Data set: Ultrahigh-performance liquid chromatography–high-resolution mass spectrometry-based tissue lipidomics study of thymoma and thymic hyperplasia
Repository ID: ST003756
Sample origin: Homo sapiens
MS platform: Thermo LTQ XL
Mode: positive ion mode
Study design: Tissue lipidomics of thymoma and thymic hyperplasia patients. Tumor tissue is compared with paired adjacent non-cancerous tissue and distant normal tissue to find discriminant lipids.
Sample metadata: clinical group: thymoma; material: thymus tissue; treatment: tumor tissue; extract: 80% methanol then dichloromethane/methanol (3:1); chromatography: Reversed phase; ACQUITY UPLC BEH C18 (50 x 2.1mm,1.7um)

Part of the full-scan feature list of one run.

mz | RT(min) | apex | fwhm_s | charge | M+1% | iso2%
610.118 | 7.90 | 1.6e4 | 8 | 1 | 56 | 52
611.247 | 7.90 | 9.1e3 | 8 | - | - | -
880.587 | 7.90 | 7.0e3 | 11 | 1 | 40 | -
198.707 | 7.90 | 6.2e3 | 13 | - | - | -
794.814 | 7.90 | 4.8e3 | 10 | - | - | -
642.204 | 7.90 | 4.4e3 | 12 | - | - | -
611.202 | 7.91 | 3.2e4 | 13 | - | - | -
610.219 | 7.91 | 3.1e4 | 9 | 1 | 51 | 45
612.200 | 7.91 | 2.5e4 | 14 | 1 | 40 | -
611.154 | 7.91 | 2.4e4 | 8 | - | - | -
610.147 | 7.91 | 2.3e4 | 6 | 1 | 56 | 47
611.218 | 7.91 | 1.7e4 | 15 | 1 | 63 | 58
568.585 | 7.91 | 1.5e4 | 15 | 1 | 23 | -
610.140 | 7.91 | 1.5e4 | 5 | - | - | -
610.255 | 7.91 | 1.2e4 | 13 | 1 | 59 | -
613.158 | 7.91 | 8.7e3 | 14 | - | - | -
568.596 | 7.91 | 8.2e3 | 11 | 1 | 43 | -
569.589 | 7.91 | 6.1e3 | 11 | - | - | -
568.532 | 7.91 | 5.6e3 | 7 | - | - | -
569.546 | 7.91 | 4.8e3 | 13 | - | - | -
616.170 | 7.93 | 1.0e4 | 13 | - | - | -
611.086 | 7.93 | 6.8e3 | 10 | - | - | -
611.275 | 7.93 | 5.8e3 | 7 | - | - | -
569.553 | 7.93 | 5.1e3 | 12 | - | - | -
152.548 | 7.94 | 1.3e4 | 14 | - | - | -
198.713 | 7.94 | 8.5e3 | 6 | - | - | -
153.047 | 7.94 | 5.5e3 | 14 | - | - | -
429.326 | 7.94 | 5.0e3 | 5 | - | - | -
618.229 | 7.94 | 4.5e3 | 7 | - | - | -
152.673 | 7.94 | 4.3e3 | 10 | - | - | -
751.544 | 7.94 | 4.2e3 | 18 | - | - | -
612.134 | 7.96 | 1.1e4 | 14 | 1 | 43 | -
152.798 | 7.96 | 9.9e3 | 13 | 2 | 23 | -
612.109 | 7.96 | 6.8e3 | 10 | - | - | -
612.250 | 7.96 | 6.4e3 | 14 | - | - | -
611.077 | 7.96 | 6.3e3 | 5 | - | - | -
796.619 | 7.96 | 4.7e3 | 12 | - | - | -
610.314 | 7.98 | 1.1e4 | 6 | 1 | 31 | -
610.062 | 7.98 | 9.8e3 | 12 | 1 | 60 | -
612.149 | 7.98 | 7.5e3 | 13 | - | - | -
887.630 | 7.98 | 5.3e3 | 13 | - | - | -
568.519 | 7.98 | 5.1e3 | 13 | - | - | -
794.836 | 7.98 | 5.1e3 | 23 | - | - | -
611.282 | 7.98 | 4.8e3 | 12 | - | - | -
610.206 | 7.99 | 6.7e4 | 12 | 1 | 54 | 40
610.236 | 7.99 | 2.5e4 | 11 | 1 | 58 | 47
611.132 | 7.99 | 1.3e4 | 14 | - | - | -
571.574 | 7.99 | 1.1e4 | 13 | - | - | -
613.201 | 7.99 | 1.1e4 | 10 | - | - | -
611.139 | 7.99 | 1.0e4 | 13 | - | - | -
613.154 | 7.99 | 8.7e3 | 13 | - | - | -
198.716 | 7.99 | 6.6e3 | 9 | - | - | -
768.566 | 7.99 | 6.4e3 | 13 | - | - | -
750.540 | 7.99 | 6.2e3 | 17 | - | - | -
568.611 | 7.99 | 5.5e3 | 14 | - | - | -
610.160 | 8.01 | 5.8e4 | 12 | 1 | 59 | 47
610.211 | 8.01 | 4.5e4 | 10 | - | - | -
611.161 | 8.01 | 3.2e4 | 12 | - | - | -
568.544 | 8.01 | 1.4e4 | 13 | - | - | -
273.493 | 8.01 | 8.7e3 | 15 | - | - | -
198.711 | 8.01 | 6.3e3 | 18 | - | - | -
502.291 | 8.01 | 5.5e3 | 16 | - | - | -
531.349 | 8.01 | 4.7e3 | 39 | - | - | -
611.095 | 8.01 | 4.6e3 | 12 | - | - | -
312.016 | 8.01 | 4.3e3 | 33 | - | - | -
568.540 | 8.02 | 6.8e3 | 10 | - | - | -
754.535 | 8.02 | 5.0e3 | 15 | 1 | 50 | -
325.219 | 8.02 | 4.4e3 | 32 | - | - | -
611.115 | 8.04 | 4.6e3 | 5 | - | - | -
756.551 | 8.06 | 3.2e4 | 13 | 1 | 45 | -
614.196 | 8.06 | 7.2e3 | 17 | - | - | -
429.343 | 8.06 | 4.4e3 | 7 | - | - | -
886.628 | 8.07 | 9.6e3 | 14 | - | - | -
782.566 | 8.11 | 1.7e4 | 16 | 1 | 46 | -
374.361 | 8.12 | 4.4e3 | 69 | - | - | -
145.169 | 8.14 | 7.7e4 | 113 | - | - | -
766.536 | 8.14 | 3.9e4 | 12 | 1 | 42 | -
797.611 | 8.14 | 8.3e3 | 9 | - | - | -
660.637 | 8.16 | 1.6e4 | 48 | 1 | 47 | 11
115.122 | 8.18 | 3.2e4 | 71 | - | - | -
788.541 | 8.18 | 2.8e4 | 28 | 1 | 38 | 12
572.487 | 8.19 | 3.0e4 | 11 | 1 | 26 | 6
718.571 | 8.19 | 1.8e4 | 35 | - | - | -
522.595 | 8.19 | 9.8e3 | 47 | 1 | 46 | -
834.216 | 8.21 | 5.3e3 | 12 | 1 | 69 | 51
742.536 | 8.23 | 7.0e4 | 13 | - | - | -
100.111 | 8.23 | 2.1e4 | 25 | - | - | -
324.216 | 8.23 | 2.0e4 | 21 | - | - | -
522.521 | 8.23 | 4.5e3 | 12 | 1 | 41 | -
798.598 | 8.27 | 3.3e4 | 23 | 1 | 42 | -
139.122 | 8.27 | 8.5e3 | 26 | - | - | -
792.550 | 8.28 | 1.3e4 | 15 | 1 | 38 | -
860.613 | 8.28 | 5.4e3 | 10 | - | - | -
820.617 | 8.30 | 1.2e4 | 28 | 1 | 50 | -
719.574 | 8.30 | 8.8e3 | 22 | - | - | -
775.591 | 8.30 | 5.1e3 | 15 | - | - | -
102.128 | 8.30 | 4.4e3 | 17 | - | - | -
768.551 | 8.35 | 3.2e4 | 13 | 1 | 45 | 13
708.478 | 8.37 | 1.7e4 | 16 | - | - | -
708.454 | 8.37 | 1.1e4 | 11 | 1 | 45 | -
708.571 | 8.37 | 9.2e3 | 19 | 1 | 46 | -
709.548 | 8.37 | 9.2e3 | 17 | - | - | -
604.579 | 8.37 | 6.7e3 | 9 | - | - | -
752.535 | 8.37 | 4.2e3 | 17 | - | - | -
754.536 | 8.39 | 3.5e4 | 13 | 1 | 44 | -
607.375 | 8.39 | 9.8e3 | 10 | 1 | 55 | 27
198.711 | 8.39 | 7.9e3 | 8 | - | - | -
721.504 | 8.39 | 6.6e3 | 14 | - | - | -
708.579 | 8.39 | 6.1e3 | 17 | 1 | 69 | -
680.425 | 8.39 | 5.7e3 | 9 | - | - | -
765.576 | 8.40 | 1.8e4 | 15 | - | - | -
680.450 | 8.40 | 1.0e4 | 15 | 1 | 51 | -
708.553 | 8.40 | 8.5e3 | 18 | 1 | 54 | -
680.441 | 8.40 | 6.0e3 | 15 | - | - | -
750.555 | 8.40 | 5.5e3 | 17 | 1 | 65 | -
685.433 | 8.42 | 2.0e4 | 13 | - | - | -
731.488 | 8.42 | 1.5e4 | 17 | 1 | 49 | -
701.408 | 8.42 | 6.2e3 | 15 | - | - | -
779.582 | 8.42 | 5.2e3 | 13 | - | - | -
704.520 | 8.42 | 4.3e3 | 15 | - | - | -
709.470 | 8.42 | 4.2e3 | 7 | - | - | -
152.331 | 8.43 | 4.0e4 | 9 | - | - | -
152.443 | 8.43 | 3.7e4 | 9 | - | - | -
551.303 | 8.43 | 1.5e4 | 5 | 1 | 25 | -
777.567 | 8.43 | 6.1e3 | 18 | - | - | -
764.572 | 8.45 | 4.0e4 | 16 | - | - | -
837.617 | 8.45 | 2.1e4 | 19 | 1 | 25 | -
807.613 | 8.45 | 1.3e4 | 16 | - | - | -
196.820 | 8.45 | 1.1e4 | 18 | - | - | -
495.230 | 8.45 | 8.1e3 | 12 | - | - | -
681.502 | 8.45 | 7.8e3 | 16 | - | - | -
722.524 | 8.45 | 6.2e3 | 12 | - | - | -
177.130 | 8.45 | 5.6e3 | 19 | - | - | -
378.999 | 8.45 | 4.9e3 | 41 | - | - | -
582.507 | 8.47 | 1.2e4 | 10 | 1 | 30 | -
708.444 | 8.47 | 7.6e3 | 14 | - | - | -
862.628 | 8.47 | 6.7e3 | 11 | 1 | 69 | -
680.537 | 8.47 | 6.1e3 | 16 | - | - | -
708.590 | 8.47 | 5.9e3 | 12 | - | - | -
766.579 | 8.47 | 5.4e3 | 13 | - | - | -
708.431 | 8.47 | 5.1e3 | 11 | - | - | -
663.430 | 8.47 | 5.0e3 | 12 | - | - | -
780.550 | 8.47 | 4.9e3 | 13 | 1 | 53 | -
680.417 | 8.47 | 4.9e3 | 7 | - | - | -
551.285 | 8.47 | 4.7e3 | 7 | 1 | 52 | -
152.554 | 8.47 | 4.5e3 | 10 | - | - | -
680.547 | 8.47 | 4.3e3 | 10 | - | - | -
708.604 | 8.47 | 4.2e3 | 12 | - | - | -
680.512 | 8.48 | 1.3e4 | 13 | - | - | -
196.823 | 8.48 | 1.1e4 | 12 | - | - | -
906.604 | 8.48 | 1.1e4 | 14 | 1 | 54 | -
734.524 | 8.48 | 1.1e4 | 17 | - | - | -
686.437 | 8.48 | 1.0e4 | 13 | - | - | -
732.551 | 8.48 | 8.1e3 | 10 | 1 | 43 | -
551.298 | 8.48 | 7.5e3 | 20 | - | - | -
773.535 | 8.48 | 5.5e3 | 15 | 1 | 43 | -
708.415 | 8.48 | 4.6e3 | 18 | - | - | -
750.519 | 8.48 | 4.2e3 | 16 | - | - | -
708.545 | 8.50 | 1.7e4 | 17 | - | - | -
198.712 | 8.50 | 7.3e3 | 7 | - | - | -
808.616 | 8.50 | 6.8e3 | 16 | - | - | -
495.219 | 8.50 | 4.8e3 | 11 | - | - | -
708.483 | 8.52 | 2.1e4 | 13 | 1 | 43 | -
607.368 | 8.52 | 1.4e4 | 9 | 1 | 46 | -
708.468 | 8.52 | 1.2e4 | 17 | 1 | 48 | -
708.560 | 8.52 | 1.0e4 | 16 | 1 | 45 | -
658.538 | 8.52 | 9.0e3 | 12 | - | - | -
686.569 | 8.52 | 4.8e3 | 9 | - | - | -
167.012 | 8.53 | 1.1e4 | 21 | - | - | -
708.456 | 8.53 | 9.1e3 | 9 | 1 | 48 | -
610.539 | 8.53 | 6.6e3 | 11 | 1 | 37 | -
551.309 | 8.53 | 4.9e3 | 11 | - | - | -
709.539 | 8.55 | 1.0e4 | 20 | - | - | -
116.106 | 8.57 | 1.2e4 | 88 | - | - | -
125.986 | 8.57 | 4.6e3 | 5 | - | - | -
719.603 | 8.58 | 1.7e4 | 12 | 1 | 42 | -
141.113 | 8.58 | 1.1e4 | 21 | - | - | -
151.061 | 8.58 | 4.9e3 | 26 | - | - | -
116.143 | 8.60 | 4.0e4 | 30 | - | - | -
530.345 | 8.62 | 1.0e4 | 13 | - | - | -
196.154 | 8.62 | 4.1e3 | 10 | - | - | -
103.122 | 8.64 | 2.2e4 | 16 | - | - | -
104.106 | 8.64 | 2.1e4 | 20 | - | - | -
100.111 | 8.64 | 1.5e4 | 18 | - | - | -
168.123 | 8.64 | 9.9e3 | 49 | - | - | -
516.423 | 8.64 | 6.8e3 | 15 | 1 | 39 | -
143.154 | 8.64 | 6.6e3 | 12 | - | - | -
636.554 | 8.65 | 1.7e4 | 10 | 1 | 37 | -
324.216 | 8.65 | 1.5e4 | 12 | - | - | -
436.341 | 8.67 | 4.6e4 | 13 | 1 | 20 | -
429.404 | 8.67 | 4.5e4 | 18 | 1 | 17 | -
608.523 | 8.67 | 2.1e4 | 11 | 1 | 35 | -
726.541 | 8.69 | 1.3e4 | 13 | 1 | 39 | -
838.555 | 8.69 | 1.2e4 | 19 | 1 | 46 | -
198.707 | 8.72 | 5.1e3 | 11 | - | - | -
814.556 | 8.74 | 3.7e4 | 20 | - | - | -
752.556 | 8.74 | 1.9e4 | 11 | 1 | 37 | -
734.518 | 8.74 | 1.8e4 | 6 | 1 | 43 | -
782.602 | 8.74 | 1.6e4 | 16 | 1 | 43 | -
520.507 | 8.76 | 2.1e4 | 10 | 1 | 28 | 11
